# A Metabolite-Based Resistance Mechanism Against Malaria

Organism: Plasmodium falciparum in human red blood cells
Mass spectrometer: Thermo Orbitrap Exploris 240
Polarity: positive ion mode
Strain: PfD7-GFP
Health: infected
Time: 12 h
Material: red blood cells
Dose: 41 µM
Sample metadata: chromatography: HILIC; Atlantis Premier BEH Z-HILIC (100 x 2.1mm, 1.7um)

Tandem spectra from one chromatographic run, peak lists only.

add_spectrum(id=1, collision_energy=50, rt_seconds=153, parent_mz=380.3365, msms={53.0990: 778, 59.5881: 792, 61.2740: 763, 66.1880: 848, 68.2542: 1000})

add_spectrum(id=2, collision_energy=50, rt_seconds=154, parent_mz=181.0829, msms={44.5237: 167, 45.0447: 1000, 76.4459: 189, 111.6308: 186, 111.9972: 192})

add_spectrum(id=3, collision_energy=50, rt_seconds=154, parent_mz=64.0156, msms={41.9183: 889, 45.9577: 1000, 57.7481: 936, 61.6029: 903})

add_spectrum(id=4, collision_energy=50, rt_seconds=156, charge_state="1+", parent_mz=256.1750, msms={78.5466: 1000})

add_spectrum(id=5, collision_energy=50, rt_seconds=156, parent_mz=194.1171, msms={58.0650: 299, 88.9662: 274, 134.8244: 267, 135.0440: 1000, 194.1168: 767})

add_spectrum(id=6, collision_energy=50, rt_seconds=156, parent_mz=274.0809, msms={94.0511: 186, 127.1276: 183, 128.9335: 222, 137.0459: 1000, 138.0493: 772})

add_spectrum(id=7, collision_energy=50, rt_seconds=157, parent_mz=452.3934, msms={73.9820: 651, 74.0064: 643, 89.0600: 1000, 132.0012: 669})

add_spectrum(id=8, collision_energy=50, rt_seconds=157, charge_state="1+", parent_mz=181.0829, msms={46.0652: 544, 131.0076: 153, 137.0458: 1000, 168.1896: 170})

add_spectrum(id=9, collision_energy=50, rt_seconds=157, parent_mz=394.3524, msms={64.7604: 399, 71.7015: 398, 109.5399: 399, 114.4875: 409, 119.2576: 396, 130.8173: 419, 237.2016: 395, 299.1197: 450, 394.3472: 1000})

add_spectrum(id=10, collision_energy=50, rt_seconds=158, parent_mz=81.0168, msms={63.0065: 110, 65.9934: 272, 77.1073: 55, 81.0169: 1000})

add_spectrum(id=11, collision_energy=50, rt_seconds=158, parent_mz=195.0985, msms={45.0334: 1000, 45.1728: 116, 47.6242: 125, 60.2076: 119, 89.0600: 422, 109.7649: 117, 164.6186: 117})

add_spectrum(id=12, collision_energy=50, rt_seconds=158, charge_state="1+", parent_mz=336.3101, msms={72.0377: 1000, 165.9905: 908, 199.9494: 852, 222.9425: 890})

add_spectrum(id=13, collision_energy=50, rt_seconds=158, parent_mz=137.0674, msms={82.0398: 90, 94.0398: 549, 110.0348: 1000, 119.0351: 824, 137.0672: 99})

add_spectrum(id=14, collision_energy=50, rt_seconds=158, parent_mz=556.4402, msms={60.7516: 941, 69.4497: 921, 75.5140: 1000, 75.6506: 823, 152.4397: 982, 154.9327: 976})

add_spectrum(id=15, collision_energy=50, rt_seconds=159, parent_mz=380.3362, msms={56.1461: 753, 82.4617: 899, 100.6200: 772, 140.1152: 915, 162.3298: 1000})

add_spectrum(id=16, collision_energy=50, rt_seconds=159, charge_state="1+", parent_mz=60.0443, msms={43.0178: 351, 60.0443: 1000})

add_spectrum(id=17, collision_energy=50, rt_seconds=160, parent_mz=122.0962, msms={40.9620: 79, 41.5248: 71, 54.2706: 77, 57.3727: 74, 122.0965: 1000})

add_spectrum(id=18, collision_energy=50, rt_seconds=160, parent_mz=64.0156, msms={40.0945: 730, 40.4249: 727, 40.6572: 744, 40.6808: 735, 40.7841: 806, 43.4696: 859, 43.8151: 733, 44.2638: 729, 45.5849: 774, 45.8239: 725, 46.1828: 859, 48.2744: 758, 49.2737: 753, 51.0385: 877, 51.9787: 713, 57.0757: 721, 60.6429: 888, 62.1423: 1000})

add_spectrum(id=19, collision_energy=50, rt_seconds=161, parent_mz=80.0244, msms={50.8981: 143, 80.0250: 1000})

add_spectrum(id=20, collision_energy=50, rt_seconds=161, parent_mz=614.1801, msms={466.1078: 51, 480.1221: 77, 481.1312: 174, 494.1385: 66, 495.1465: 498, 496.1541: 765, 555.1672: 799, 614.1806: 1000})

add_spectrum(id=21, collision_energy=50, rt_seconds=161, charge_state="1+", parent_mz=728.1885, msms={109.0575: 267, 143.8992: 279, 185.8193: 296, 521.1428: 1000, 594.1668: 595})

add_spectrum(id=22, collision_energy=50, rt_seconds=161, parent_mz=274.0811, msms={60.2911: 200, 106.5071: 230, 137.0461: 1000, 138.0490: 410, 181.0835: 223, 182.4862: 257, 187.6089: 244})

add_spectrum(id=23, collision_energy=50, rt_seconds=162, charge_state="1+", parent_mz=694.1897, msms={497.1387: 422, 498.1535: 379, 557.1633: 627, 616.1773: 1000, 620.3321: 300})

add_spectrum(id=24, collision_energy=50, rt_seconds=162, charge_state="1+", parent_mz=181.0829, msms={45.0447: 1000, 52.1416: 215, 55.6159: 238, 70.9187: 189, 76.6742: 209, 123.3529: 195})

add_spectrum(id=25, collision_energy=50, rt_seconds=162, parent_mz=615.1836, msms={467.1106: 57, 480.1230: 45, 481.1284: 85, 482.1390: 190, 495.1434: 114, 496.1518: 528, 497.1551: 768, 498.1517: 160, 555.1740: 91, 556.1692: 835, 557.1650: 109, 615.1832: 1000})

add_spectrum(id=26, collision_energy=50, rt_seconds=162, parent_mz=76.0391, msms={59.2151: 273, 76.0393: 1000})

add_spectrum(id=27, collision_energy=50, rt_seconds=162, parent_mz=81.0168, msms={44.7161: 54, 63.0064: 120, 65.9936: 201, 81.0169: 1000})

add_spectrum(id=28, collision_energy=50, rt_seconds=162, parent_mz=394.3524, msms={51.6183: 741, 57.6791: 852, 58.6281: 988, 68.4996: 863, 145.1492: 1000, 256.5873: 901})

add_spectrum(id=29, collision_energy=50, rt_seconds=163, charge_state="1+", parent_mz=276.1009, msms={60.0809: 947, 85.9623: 716, 86.1013: 791, 105.0303: 731, 141.0122: 917, 244.0729: 881, 276.0995: 1000})

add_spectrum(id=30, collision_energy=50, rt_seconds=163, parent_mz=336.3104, msms={50.6719: 725, 57.8862: 755, 79.7743: 1000, 102.6733: 705, 124.6068: 812, 126.5963: 744, 129.5942: 843, 188.1706: 780, 196.3246: 788})

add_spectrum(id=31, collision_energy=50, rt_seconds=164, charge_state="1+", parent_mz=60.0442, msms={43.0178: 362, 60.0443: 1000})

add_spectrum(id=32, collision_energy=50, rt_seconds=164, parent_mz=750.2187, msms={495.1460: 445, 496.1563: 680, 555.1683: 804, 614.1788: 1000, 617.1758: 169})

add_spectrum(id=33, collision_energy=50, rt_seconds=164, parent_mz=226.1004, msms={51.1962: 265, 58.4667: 319, 98.6141: 282, 109.0768: 276, 211.0775: 1000, 226.1013: 655})

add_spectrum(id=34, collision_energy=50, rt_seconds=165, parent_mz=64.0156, msms={48.1940: 966, 56.9429: 864, 58.7156: 1000})

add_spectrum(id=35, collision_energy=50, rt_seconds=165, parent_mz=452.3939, msms={89.0602: 1000, 112.9254: 696, 138.0018: 623, 294.1993: 644})

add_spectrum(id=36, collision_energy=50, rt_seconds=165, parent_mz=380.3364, msms={60.0743: 819, 64.7691: 860, 65.2606: 775, 88.6709: 825, 108.5826: 909, 114.3071: 800, 180.5265: 1000, 232.8393: 975, 314.7238: 877})

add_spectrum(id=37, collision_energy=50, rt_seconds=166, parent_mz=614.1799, msms={466.1070: 43, 480.1216: 99, 481.1313: 183, 494.1412: 35, 495.1465: 510, 496.1542: 807, 555.1671: 873, 614.1803: 1000})

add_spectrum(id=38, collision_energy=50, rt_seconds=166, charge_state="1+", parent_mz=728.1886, msms={119.1474: 163, 261.2536: 187, 498.1536: 230, 521.1408: 1000, 564.0473: 173, 594.1692: 568, 595.7672: 161, 638.1541: 249, 656.1638: 364})

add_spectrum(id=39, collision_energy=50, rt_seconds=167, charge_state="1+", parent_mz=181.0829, msms={45.0448: 1000, 50.9429: 223, 51.1110: 228, 72.3626: 213, 75.0797: 232, 91.7843: 245, 154.5785: 244})

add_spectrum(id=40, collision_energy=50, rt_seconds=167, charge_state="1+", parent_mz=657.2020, msms={79.3400: 988, 155.7545: 964, 498.5723: 1000, 632.2007: 853})

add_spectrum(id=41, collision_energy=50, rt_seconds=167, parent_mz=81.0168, msms={56.1053: 56, 59.1850: 55, 63.0064: 113, 65.9936: 250, 69.1344: 57, 76.7319: 60, 81.0168: 1000})

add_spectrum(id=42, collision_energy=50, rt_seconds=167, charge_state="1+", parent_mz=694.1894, msms={497.1432: 621, 498.1518: 905, 557.1608: 600, 616.1773: 1000})

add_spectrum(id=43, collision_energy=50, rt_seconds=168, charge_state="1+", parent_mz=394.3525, msms={58.8125: 829, 98.3559: 778, 134.0965: 1000})

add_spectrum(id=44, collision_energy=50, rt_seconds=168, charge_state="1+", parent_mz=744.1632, msms={281.9614: 939, 317.3754: 831, 326.3869: 951, 581.6276: 1000})

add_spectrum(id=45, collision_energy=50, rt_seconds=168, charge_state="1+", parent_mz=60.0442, msms={43.0178: 361, 60.0443: 1000})

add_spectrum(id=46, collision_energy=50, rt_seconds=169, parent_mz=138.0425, msms={55.9343: 616, 59.0355: 213, 89.8942: 218, 94.0175: 221, 94.0397: 257, 95.0434: 680, 111.0384: 881, 114.9714: 462, 120.0396: 1000})

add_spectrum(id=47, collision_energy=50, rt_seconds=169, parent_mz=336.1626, msms={51.0914: 874, 86.9649: 754, 94.4629: 853, 148.7228: 758, 168.8957: 823, 209.5613: 1000})

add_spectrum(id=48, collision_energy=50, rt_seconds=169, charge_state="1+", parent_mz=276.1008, msms={55.2003: 663, 85.0285: 729, 88.8804: 679, 107.7161: 844, 228.4269: 1000, 244.0733: 960})

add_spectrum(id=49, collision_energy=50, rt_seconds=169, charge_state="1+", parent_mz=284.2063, msms={59.0882: 951, 220.2344: 902, 266.1661: 1000})

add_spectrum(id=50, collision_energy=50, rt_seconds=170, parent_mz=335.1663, msms={149.0870: 1000, 183.8737: 890, 250.2632: 901, 315.3002: 935})

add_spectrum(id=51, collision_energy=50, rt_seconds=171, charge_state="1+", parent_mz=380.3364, msms={53.5155: 817, 58.4819: 880, 67.5356: 881, 69.7834: 817, 70.0008: 773, 73.6816: 931, 76.1018: 1000, 84.3605: 792, 87.2500: 935})

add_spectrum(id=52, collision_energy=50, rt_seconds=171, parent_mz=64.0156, msms={57.8491: 858, 60.7931: 1000})

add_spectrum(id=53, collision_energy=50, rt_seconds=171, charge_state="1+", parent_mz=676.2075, msms={349.6814: 337, 497.1437: 521, 498.1513: 908, 557.1613: 791, 571.2758: 330, 616.1753: 1000, 629.0842: 329})

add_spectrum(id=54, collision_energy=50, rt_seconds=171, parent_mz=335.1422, msms={55.7187: 945, 57.3300: 923, 94.2616: 937, 161.5213: 969, 284.9125: 993, 286.3347: 1000})

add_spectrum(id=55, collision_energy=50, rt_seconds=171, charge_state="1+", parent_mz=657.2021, msms={156.9982: 896, 162.8987: 911, 186.9451: 791, 266.1906: 907, 274.3107: 738, 421.4336: 1000})

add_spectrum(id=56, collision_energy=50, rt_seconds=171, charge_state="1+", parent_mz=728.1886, msms={184.9745: 128, 360.9084: 127, 498.1581: 221, 521.1360: 1000, 594.1692: 672, 612.1711: 144, 636.9764: 129, 638.1606: 146, 656.1685: 222})

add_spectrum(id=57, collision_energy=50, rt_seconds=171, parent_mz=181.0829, msms={45.6483: 1000, 72.8928: 788, 82.0238: 709, 94.1212: 936, 107.4634: 711})

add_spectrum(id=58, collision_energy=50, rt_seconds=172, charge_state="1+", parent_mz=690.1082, msms={112.0375: 193, 116.8487: 195, 288.8840: 199, 483.1312: 223, 497.1425: 422, 498.1514: 557, 557.1571: 1000, 604.4659: 201, 616.1747: 917, 635.2408: 205})

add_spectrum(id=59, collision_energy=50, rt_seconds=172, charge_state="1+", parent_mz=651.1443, msms={467.0987: 116, 468.1050: 88, 481.1137: 136, 482.1177: 338, 483.1266: 464, 496.1376: 131, 497.1428: 506, 498.1489: 543, 541.1336: 342, 542.1388: 264, 555.1496: 79, 556.1553: 219, 557.1627: 587, 592.1306: 164, 600.1422: 101, 615.1678: 1000, 616.1796: 160, 651.1476: 295})

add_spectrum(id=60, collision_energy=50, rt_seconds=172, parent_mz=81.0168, msms={47.3181: 55, 49.2686: 57, 63.0066: 132, 65.9937: 245, 81.0169: 1000})

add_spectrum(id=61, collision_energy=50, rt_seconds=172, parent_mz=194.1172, msms={58.0651: 276, 135.0438: 1000, 152.1820: 213, 194.1180: 521})

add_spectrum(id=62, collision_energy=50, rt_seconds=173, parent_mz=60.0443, msms={43.0178: 381, 60.0443: 1000})

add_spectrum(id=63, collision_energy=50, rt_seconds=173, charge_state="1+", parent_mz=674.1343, msms={221.0657: 245, 364.9641: 256, 399.8562: 227, 497.1410: 550, 498.1496: 750, 521.1409: 396, 557.1654: 952, 594.1755: 366, 616.1769: 1000})

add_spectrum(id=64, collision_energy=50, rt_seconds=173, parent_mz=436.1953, msms={51.8689: 812, 73.5708: 939, 110.5939: 869, 229.3415: 997, 388.1986: 1000})

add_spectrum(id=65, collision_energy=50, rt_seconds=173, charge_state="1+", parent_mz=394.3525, msms={58.9202: 520, 170.0664: 502, 363.3657: 534, 375.9104: 546, 394.3469: 1000})

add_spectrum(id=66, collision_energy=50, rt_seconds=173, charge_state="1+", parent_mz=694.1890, msms={81.1157: 328, 94.1181: 315, 497.1388: 605, 498.1471: 749, 557.1639: 852, 566.5052: 355, 616.1751: 1000})

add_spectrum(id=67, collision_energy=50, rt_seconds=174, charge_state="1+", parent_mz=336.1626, msms={66.9782: 787, 88.7768: 828, 104.6602: 1000, 120.3589: 985, 206.6124: 840, 328.6184: 775})

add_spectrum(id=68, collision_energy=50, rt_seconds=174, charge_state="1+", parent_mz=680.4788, msms={73.2461: 980, 75.4577: 936, 165.7518: 1000, 323.4960: 941})

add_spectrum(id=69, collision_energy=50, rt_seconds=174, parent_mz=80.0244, msms={67.3177: 154, 80.0248: 1000})

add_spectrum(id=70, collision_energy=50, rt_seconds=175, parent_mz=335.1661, msms={51.0239: 705, 55.6416: 819, 85.0880: 780, 94.5162: 1000, 98.5953: 688, 193.8320: 665, 277.4617: 766})

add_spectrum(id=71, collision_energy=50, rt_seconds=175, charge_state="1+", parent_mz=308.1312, msms={58.5180: 875, 63.4616: 940, 91.0254: 923, 101.6677: 995, 114.2224: 817, 125.8233: 981, 163.7443: 842, 233.2654: 1000})

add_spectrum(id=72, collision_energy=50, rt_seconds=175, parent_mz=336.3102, msms={92.8552: 759, 111.8971: 895, 180.6251: 1000})

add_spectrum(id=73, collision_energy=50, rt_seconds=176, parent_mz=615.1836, msms={73.8906: 29, 183.0690: 34, 188.9620: 30, 467.1064: 48, 480.1196: 44, 481.1241: 68, 482.1305: 89, 483.1341: 38, 495.1464: 60, 496.1501: 482, 497.1554: 574, 498.1477: 96, 556.1703: 606, 557.1620: 89, 615.1830: 1000})

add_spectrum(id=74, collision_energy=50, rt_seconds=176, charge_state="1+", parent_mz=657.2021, msms={69.3313: 816, 608.4703: 1000})
